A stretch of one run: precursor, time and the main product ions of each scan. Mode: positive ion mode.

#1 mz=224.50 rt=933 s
strong (>30%): 149.023 165.054 205.158 214.252 220.180
medium (5-30%): 57.068 69.069 73.064 77.037 91.052 93.068 95.082 129.069 141.000 145.105 147.081 149.058 155.067 158.026 159.062 175.149 177.053 177.127 185.078 191.144 195.125 200.207 206.162 207.166 209.152 211.169 214.091 215.256 217.105 219.177 222.109

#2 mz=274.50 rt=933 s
strong (>30%): 149.024 256.301
medium (5-30%): 150.028 205.087 257.305
weak (<5%): 57.070 71.086 121.029 144.176 147.118 201.047 270.279

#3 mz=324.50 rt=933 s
strong (>30%): 279.231 295.228 307.248
medium (5-30%): 59.050 71.086 81.069 95.086 109.103 112.895 115.111 147.116 165.056 173.153 175.137 261.219 277.215 278.223 280.232 296.229 297.241 308.253 312.326 314.342
weak (<5%): 93.070 98.985 99.080 121.101 131.086 135.113 171.103 281.246 298.248 309.206 317.114 321.253 322.313

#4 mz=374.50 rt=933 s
strong (>30%): 351.196 353.209 358.295 370.296
medium (5-30%): 57.070 85.028 105.070 129.055 149.022 209.129 218.133 268.264 269.265 275.174 292.202 293.184 299.223 302.187 303.191 331.127 352.198 354.214 355.076 355.208 356.218 357.201 359.300 360.297 365.172 367.188 369.204 371.302
weak (<5%): 133.099 264.267 370.221 372.103

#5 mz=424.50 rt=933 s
strong (>30%): 414.213 415.218
medium (5-30%): 112.894 185.117 193.102 257.071 331.129 376.255 377.261 387.189 409.162 409.280 413.273 416.211 417.205 419.219 421.320
weak (<5%): 105.067 149.022 179.100 258.076 271.208 351.201 375.188 393.284 401.131 405.237 407.301 408.241 410.157 410.285 411.114 411.221 412.307 413.152 418.207

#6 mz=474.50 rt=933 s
strong (>30%): 184.074 341.019 429.089 429.304 445.121 451.168 453.178 465.255 467.141 468.309 469.154
medium (5-30%): 112.896 147.066 207.034 221.084 281.057 287.145 287.203 299.142 342.019 343.019 369.120 430.098 446.125 447.120 452.172 454.189 455.250 457.265 462.331 463.248 464.296 466.271 468.147 469.325 471.285

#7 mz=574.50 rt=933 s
strong (>30%): 553.277 561.302 563.336 564.371 566.386 567.168
medium (5-30%): 221.087 353.217 464.285 533.142 551.206 551.305 552.213 555.275 556.262 556.328 557.274 558.316 559.303 559.372 559.484 562.306 565.232 568.174 569.225 569.298 569.360 570.200 572.265

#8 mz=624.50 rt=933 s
strong (>30%): 355.070 610.179 611.182 612.178 616.453
medium (5-30%): 221.082 266.997 280.262 281.050 298.272 299.133 335.216 337.235 356.070 357.069 601.306 602.327 603.326 604.323 605.330 606.346 610.307 610.437 611.289 611.369 613.183 613.426 615.172 615.329 615.439 616.169 616.371 617.469 618.164 621.212 621.384

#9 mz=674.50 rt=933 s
strong (>30%): 280.261 298.273 337.234 353.207 429.086 616.155 651.383 652.322 653.321 657.342 659.388 662.350 664.435
medium (5-30%): 295.106 341.020 351.190 355.071 430.088 431.077 459.344 617.182 620.416 655.333 659.305 660.419 661.388 663.286 664.176 666.355 667.341 668.191 669.210 669.324 672.342

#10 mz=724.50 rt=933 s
strong (>30%): 298.274 337.234 398.238 409.164 410.158 425.148 427.145 701.368 702.393 702.447 703.383 704.418 705.369 706.107 706.361 707.438 709.302 712.453 713.319 714.352 715.316 717.424 718.471 720.332 721.341
medium (5-30%): 351.205 353.211 399.238 426.154 702.939 710.407 711.331 719.341 720.420

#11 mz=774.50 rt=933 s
strong (>30%): 414.212 764.343 765.348 769.301
medium (5-30%): 281.054 321.230 398.241 415.215 488.542 729.311 730.296 751.473 753.330 753.419 754.428 757.342 758.213 759.229 760.219 763.333 763.427 764.453 766.359 766.487 767.346 768.305 768.404 770.303 770.362 770.536 772.311 772.453

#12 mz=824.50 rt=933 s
strong (>30%): 159.091 414.208 416.217 425.159 455.288 529.072 699.414 704.409 800.342 802.459 803.393 805.385 807.192 807.447 810.369 810.527 811.379 811.456 812.525 813.677 814.559 815.301 815.434 817.417 818.415 820.426 820.498 821.411

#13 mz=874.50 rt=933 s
strong (>30%): 120.080 849.441 851.922 852.468 854.494 855.619 856.355 856.531 856.760 857.352 857.528 858.294 859.431 859.749 861.448 861.593 862.272 863.449 863.734 865.456 866.537 869.035 869.728 870.244 870.468 870.696 872.496

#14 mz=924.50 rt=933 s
strong (>30%): 120.079 416.211 574.282 690.375 739.371 752.380 768.317 804.399 824.286 902.628 907.261 907.465 908.432 909.188 910.627 911.410 911.516 911.972 912.095 912.742 913.167 914.218 914.563 914.662 915.551 918.367 918.454 919.842 920.918 921.514 921.799 922.444 922.517

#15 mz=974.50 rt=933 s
strong (>30%): 120.080 136.074 288.158 416.211 680.390 694.386 702.349 926.204 951.408 955.348 959.133 962.178 962.713 963.515 963.785 965.527 966.519 967.343 967.547 969.413 970.116 970.423 972.043 972.221 972.400 972.800 972.930

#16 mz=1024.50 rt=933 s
strong (>30%): 288.155 398.206 416.214 574.287 645.336 703.337 1001.472 1002.280 1004.210 1005.000 1005.180 1006.480 1006.749 1008.110 1008.263 1009.570 1011.925 1012.635 1013.466 1015.266 1015.523 1018.282 1019.024 1019.339 1019.887

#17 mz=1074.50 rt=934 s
strong (>30%): 288.155 416.215 702.346 815.441 1044.476 1056.434 1056.659 1057.637 1058.226 1060.795 1062.061 1063.444 1064.607 1066.531 1067.697 1072.116 1072.620

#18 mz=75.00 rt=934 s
strong (>30%): 59.049
medium (5-30%): 53.001 53.039 55.053 56.051 60.049 60.079 61.025 61.040 69.044 73.063
weak (<5%): 51.019 58.063 65.038 67.051 70.062 72.045 72.078

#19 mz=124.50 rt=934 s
strong (>30%): 58.064 59.048 65.037 118.085
medium (5-30%): 53.039 55.053 59.071 60.046 67.050 70.064 71.928 72.081 73.063 77.037 79.053 80.051 89.059 91.052 93.033 93.056 100.076 103.053 106.062 107.069 108.078 109.007 114.094 115.055 116.057 117.067 119.087 120.078 121.027 121.085 122.064 122.097

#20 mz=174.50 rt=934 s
strong (>30%): 73.064 135.043 135.099 149.022 158.151 162.112 163.039
medium (5-30%): 65.038 77.039 89.059 91.052 93.068 95.085 105.068 107.049 112.894 115.050 117.065 120.078 121.092 128.062 133.062 141.086 144.074 145.074 150.024 152.141 157.083 158.094 159.154 161.089 163.122 164.044 169.077 170.095 171.094

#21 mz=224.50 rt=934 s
strong (>30%): 149.023 159.067 205.158 214.255 220.185
medium (5-30%): 55.055 57.070 59.050 77.039 91.053 93.070 95.086 105.070 119.087 121.029 121.066 129.068 133.098 140.999 145.102 158.028 165.055 173.087 175.150 177.057 177.128 203.147 206.162 207.171 209.157 211.170 215.093 215.258 217.108 219.173 222.117

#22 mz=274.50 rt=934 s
strong (>30%): 149.023 256.299
medium (5-30%): 121.029 150.025 205.084 257.303
weak (<5%): 57.070 201.046 261.223

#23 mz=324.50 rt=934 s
strong (>30%): 279.231 307.247
medium (5-30%): 59.048 69.069 81.069 95.084 98.983 112.895 115.111 121.100 133.101 135.116 147.115 173.151 261.223 277.214 278.217 280.233 281.234 295.226 296.231 297.241 301.141 305.104 308.252 312.324 313.325 314.337
weak (<5%): 67.053 71.084 109.099 139.111 175.133 185.111 255.109 309.206

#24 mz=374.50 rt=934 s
strong (>30%): 351.188 353.207 354.210 358.294 370.292
medium (5-30%): 57.069 85.027 105.068 149.021 209.126 264.266 266.997 268.263 275.174 292.203 293.184 299.221 302.183 303.189 352.195 355.205 356.087 359.298 365.160 367.199 369.174 371.104 371.300
weak (<5%): 129.052 210.119 218.128 259.199 331.124 355.074 361.226 370.234

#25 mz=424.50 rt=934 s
strong (>30%): 414.214 415.217
medium (5-30%): 193.099 257.072 258.074 376.257 377.260 387.187 409.163 409.285 411.265 415.140 416.212 417.215 421.199 421.312
weak (<5%): 112.893 185.113 221.082 275.083 281.053 341.016 375.181 405.189 408.170 410.166 412.298 413.175 413.257 418.207 419.171

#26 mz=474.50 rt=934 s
strong (>30%): 184.074 341.017 445.120 467.140 468.314
medium (5-30%): 104.109 147.065 207.033 221.085 281.054 287.204 299.141 342.019 369.120 429.091 429.189 429.306 430.086 431.092 446.118 447.118 450.301 451.164 451.317 453.176 455.247 455.288 460.180 461.236 463.239 465.252 467.221 468.148 469.147 469.308 471.275

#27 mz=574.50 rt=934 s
strong (>30%): 311.258 464.285 551.191 551.291 552.203 552.381 553.227 553.294 554.226 556.277 557.297 558.285 559.238 559.299 560.313 561.309 561.384 562.354 564.370 565.358 566.360 567.161 567.317 568.170 568.282 569.203 569.293 570.194 571.300 571.360 572.288
medium (5-30%): 279.233 339.239 507.082 563.265 564.315

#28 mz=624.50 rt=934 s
strong (>30%): 337.235 355.067 610.182 611.185 612.180 616.459
medium (5-30%): 221.086 280.262 281.048 298.272 299.138 335.224 356.065 357.067 599.441 600.420 601.234 603.346 604.330 605.359 606.303 607.347 608.388 609.319 611.283 613.190 613.329 614.172 615.434 616.180 616.368 617.461 619.352 620.366 621.429 622.355

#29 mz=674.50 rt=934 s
strong (>30%): 280.262 337.235 341.017 355.071 429.088 651.372 652.325 655.294 657.322 659.378 665.410 669.326 671.323
medium (5-30%): 298.271 338.234 353.213 441.340 459.348 651.460 653.286 653.397 654.446 656.328 656.428 658.368 660.369 661.378 663.313 663.425 665.243 665.339 666.401 668.333 668.424 671.233

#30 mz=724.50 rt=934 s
strong (>30%): 337.237 338.238 353.212 398.246 409.168 415.255 425.157 429.192 701.372 702.362 703.293 703.426 704.441 705.404 707.468 708.463 709.319 710.448 711.303 712.478 713.327 715.337 715.409 716.418 718.387 719.331 719.472 721.346 722.432
medium (5-30%): 706.416 707.361 708.373 714.355

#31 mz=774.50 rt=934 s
strong (>30%): 414.212 729.303 764.357 765.355 769.303 770.313
medium (5-30%): 398.239 415.218 604.437 710.371 730.304 750.456 751.207 751.435 752.587 753.419 754.329 754.408 754.990 755.425 756.396 757.391 758.228 758.369 759.232 760.238 760.413 761.283 762.554 763.378 763.450 765.085 766.358 767.386 769.238 771.312

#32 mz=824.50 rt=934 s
strong (>30%): 120.081 365.188 383.205 414.214 467.143 475.131 702.317 783.440 801.440 801.546 803.503 804.396 806.471 807.394 808.480 808.969 809.394 811.416 811.499 812.309 812.418 812.533 814.423 815.378 815.546 816.212 817.439 818.389 818.461 820.501 821.429

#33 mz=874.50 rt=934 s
strong (>30%): 254.154 586.496 802.391 807.834 823.427 850.523 851.438 852.453 853.464 854.535 855.528 856.327 856.491 856.594 857.068 857.293 857.538 858.591 859.571 860.261 861.459 862.508 864.597 867.387 868.024 869.451 870.429 872.537 872.719 874.506

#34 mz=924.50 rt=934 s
strong (>30%): 120.079 288.158 416.215 886.458 888.194 901.360 901.579 902.443 902.644 903.646 907.361 909.257 910.479 910.859 911.480 912.568 913.202 915.483 915.697 915.882 917.881 918.581 919.304 919.427 920.162 920.456 921.507 921.985 922.140 922.415 922.514 922.702

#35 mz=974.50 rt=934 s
strong (>30%): 120.079 398.185 416.211 902.201 920.222 953.537 955.497 956.469 957.595 960.119 960.589 962.575 965.240 965.563 967.518 968.546 968.759 969.562 970.305 970.445 971.367 971.828

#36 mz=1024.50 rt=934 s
strong (>30%): 120.079 136.077 288.158 416.212 539.241 556.282 702.333 935.483 944.207 1002.655 1003.193 1004.468 1004.596 1005.446 1005.597 1007.482 1008.741 1009.523 1010.420 1013.580 1015.179 1015.889 1016.287 1017.455 1018.068 1020.465 1020.523 1021.397 1022.595

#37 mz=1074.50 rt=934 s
strong (>30%): 288.161 416.214 1042.498 1051.516 1052.502 1052.989 1053.580 1055.012 1055.602 1056.348 1057.566 1058.461 1058.723 1063.625 1064.508 1066.644 1068.121 1068.494 1068.628 1069.429 1070.021

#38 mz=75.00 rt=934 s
strong (>30%): 59.049
medium (5-30%): 51.022 53.001 53.036 56.046 58.024 58.063 60.048 60.078 61.026 61.039 69.043 72.043
weak (<5%): 70.064 72.079

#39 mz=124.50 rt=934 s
strong (>30%): 58.064 59.048 65.037 73.063 118.087
medium (5-30%): 51.021 55.054 59.071 70.064 71.053 72.080 77.036 78.038 79.053 80.052 83.050 84.080 85.064 89.059 91.053 92.051 93.031 93.061 95.057 100.075 106.065 107.053 108.079 109.008 109.069 114.093 115.060 119.091 121.030 121.089 122.095

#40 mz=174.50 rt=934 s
strong (>30%): 73.067 135.045 135.108 149.025 158.098 158.154
medium (5-30%): 55.055 58.065 77.038 79.054 84.962 91.055 93.062 95.086 102.092 105.072 107.051 112.894 115.057 117.067 121.030 132.086 133.024 133.065 133.102 141.957 142.075 144.086 149.117 150.027 159.091 162.110 163.038 163.120 167.117 170.096

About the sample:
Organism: Homo sapiens
Acquired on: TripleTOF 5600+
Run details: method: SWATH positive mode; clinical group: NASH with hepatocellular carcinoma; material: serum
Data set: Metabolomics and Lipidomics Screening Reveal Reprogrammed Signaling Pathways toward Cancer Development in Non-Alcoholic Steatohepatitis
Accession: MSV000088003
